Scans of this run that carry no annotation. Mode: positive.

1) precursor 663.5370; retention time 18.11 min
m/z | RA
336.125 | 92
449.178 | 32
495.304 | 278
496.233 | 140
523.410 | 41
543.365 | 65
549.275 | 152
550.203 | 33
551.248 | 750
551.552 | 46
552.267 | 250
554.035 | 33
584.243 | 32
607.325 | 999
607.701 | 45
608.289 | 315
609.380 | 56
616.820 | 49
638.280 | 36
639.240 | 36
643.904 | 52
644.604 | 75
645.455 | 51
645.761 | 50
646.426 | 68
647.453 | 57
650.725 | 34
660.024 | 41

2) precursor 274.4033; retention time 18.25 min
m/z | RA
106.053 | 53
107.132 | 62
111.022 | 69
125.034 | 56
132.991 | 67
135.085 | 48
144.075 | 123
156.178 | 48
158.012 | 189
186.116 | 109
202.146 | 48
213.803 | 87
228.998 | 59
230.241 | 79
237.183 | 51
239.279 | 88
245.120 | 128
245.747 | 63
246.904 | 124
247.070 | 162
250.790 | 84
254.226 | 417
254.939 | 87
256.230 | 999
256.930 | 88
257.154 | 251
257.319 | 157
270.804 | 165

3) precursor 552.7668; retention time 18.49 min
m/z | RA
361.876 | 999
362.809 | 67
473.749 | 108
474.035 | 56
476.199 | 76
491.202 | 104
491.480 | 94
491.801 | 111
492.155 | 79
492.473 | 118
492.900 | 97
493.183 | 72
493.802 | 91
494.366 | 106
494.754 | 94
495.383 | 74
495.705 | 53
497.261 | 74
507.751 | 69
511.966 | 65
513.307 | 59
522.675 | 77
523.011 | 155
523.349 | 77
523.631 | 111
523.923 | 75
529.562 | 59
533.233 | 63

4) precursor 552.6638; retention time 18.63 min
m/z | RA
359.884 | 100
361.901 | 999
362.872 | 95
471.705 | 85
472.499 | 71
474.769 | 67
489.948 | 105
490.361 | 130
490.837 | 151
491.301 | 168
491.722 | 196
492.088 | 146
492.747 | 215
493.111 | 93
493.326 | 110
493.971 | 71
494.347 | 122
494.993 | 82
495.567 | 85
496.008 | 75
498.801 | 66
502.410 | 62
512.735 | 67
522.511 | 66
522.838 | 89
523.335 | 256
523.523 | 62
523.866 | 67

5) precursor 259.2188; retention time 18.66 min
m/z | RA
159.052 | 83
173.936 | 999
185.928 | 100
199.937 | 67
201.146 | 105
213.058 | 240
213.978 | 71
216.956 | 90
217.991 | 161
230.798 | 88
231.054 | 156
234.911 | 225
235.810 | 918
236.827 | 204
239.113 | 202
240.126 | 385
241.304 | 126
241.750 | 496
255.773 | 92

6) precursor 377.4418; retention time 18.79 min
m/z | RA
157.012 | 54
159.089 | 99
171.170 | 137
183.035 | 83
195.124 | 86
197.090 | 161
198.111 | 51
199.063 | 49
209.100 | 91
211.076 | 64
223.149 | 102
237.086 | 53
249.093 | 77
250.102 | 153
251.152 | 999
252.202 | 139
253.124 | 53
278.241 | 63
283.136 | 63
293.260 | 99
320.967 | 51
321.810 | 54
332.222 | 65
332.820 | 82
335.929 | 57
339.866 | 47
361.145 | 115
361.325 | 49

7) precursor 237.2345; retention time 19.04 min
m/z | RA
107.991 | 39
118.069 | 999
149.951 | 154
162.022 | 44
175.221 | 23
177.023 | 27
194.952 | 242

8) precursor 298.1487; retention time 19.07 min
m/z | RA
153.008 | 57
180.028 | 554
180.999 | 67
182.011 | 44
279.154 | 26
280.081 | 999
281.073 | 150

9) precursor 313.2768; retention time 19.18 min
m/z | RA
105.084 | 465
112.140 | 181
121.146 | 196
123.058 | 470
125.053 | 149
141.146 | 293
148.994 | 248
163.176 | 151
164.147 | 361
195.209 | 540
201.116 | 617
237.022 | 481
239.147 | 736
243.120 | 620
247.118 | 410
252.178 | 497
257.192 | 999
258.305 | 224
265.227 | 499
281.959 | 190
283.740 | 196
285.178 | 551
289.831 | 598
293.240 | 501
295.059 | 760
296.129 | 657
296.280 | 631
308.803 | 368

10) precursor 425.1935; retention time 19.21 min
m/z | RA
192.084 | 271
194.022 | 396
205.053 | 663
209.085 | 493
228.887 | 336
229.218 | 999
230.928 | 376
253.147 | 467
261.145 | 442
289.743 | 252
309.209 | 283
310.115 | 510
335.116 | 474
338.113 | 936
379.209 | 325
379.446 | 586
380.262 | 542
397.301 | 252
405.377 | 903
405.745 | 447
406.214 | 299
406.797 | 679
407.358 | 500
407.886 | 539
408.125 | 345
408.340 | 380
408.684 | 659
411.866 | 289

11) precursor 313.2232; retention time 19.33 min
m/z | RA
109.055 | 555
123.099 | 932
126.930 | 286
134.990 | 310
145.116 | 245
149.053 | 237
161.045 | 685
165.146 | 392
179.022 | 560
181.053 | 274
194.084 | 314
219.180 | 502
227.228 | 663
230.147 | 266
237.223 | 999
239.116 | 335
251.115 | 199
253.147 | 176
255.787 | 177
257.263 | 235
265.248 | 948
266.115 | 301
267.222 | 187
285.147 | 198
286.750 | 454
296.139 | 439
296.342 | 992
309.805 | 384

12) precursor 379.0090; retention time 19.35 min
m/z | RA
121.105 | 168
145.167 | 142
157.174 | 268
159.062 | 391
171.021 | 183
197.083 | 377
199.028 | 161
201.203 | 186
227.204 | 222
239.017 | 211
240.074 | 164
251.060 | 430
252.210 | 152
253.097 | 999
253.257 | 182
254.164 | 228
255.118 | 224
271.142 | 181
281.061 | 148
283.214 | 310
284.264 | 211
293.092 | 238
295.203 | 434
296.221 | 207
307.270 | 279
309.260 | 661
334.091 | 297
354.136 | 266

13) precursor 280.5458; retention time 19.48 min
m/z | RA
120.080 | 31
136.003 | 28
138.068 | 20
139.170 | 28
148.051 | 62
150.110 | 30
153.007 | 145
180.046 | 999
181.083 | 156
181.910 | 32
182.152 | 21
205.067 | 39
207.131 | 21
221.214 | 23
245.195 | 80
252.127 | 95
259.083 | 24
262.142 | 28
263.155 | 51
264.920 | 24
276.772 | 39

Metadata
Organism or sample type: Fungi
Instrument: amaZon X
Preparation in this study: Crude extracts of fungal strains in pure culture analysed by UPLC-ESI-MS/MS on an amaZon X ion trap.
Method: UPLC-ESI-MS/MS, amaZon X
Setting: root endosphere isolate
Material: crude extract of pure fungal culture
Study: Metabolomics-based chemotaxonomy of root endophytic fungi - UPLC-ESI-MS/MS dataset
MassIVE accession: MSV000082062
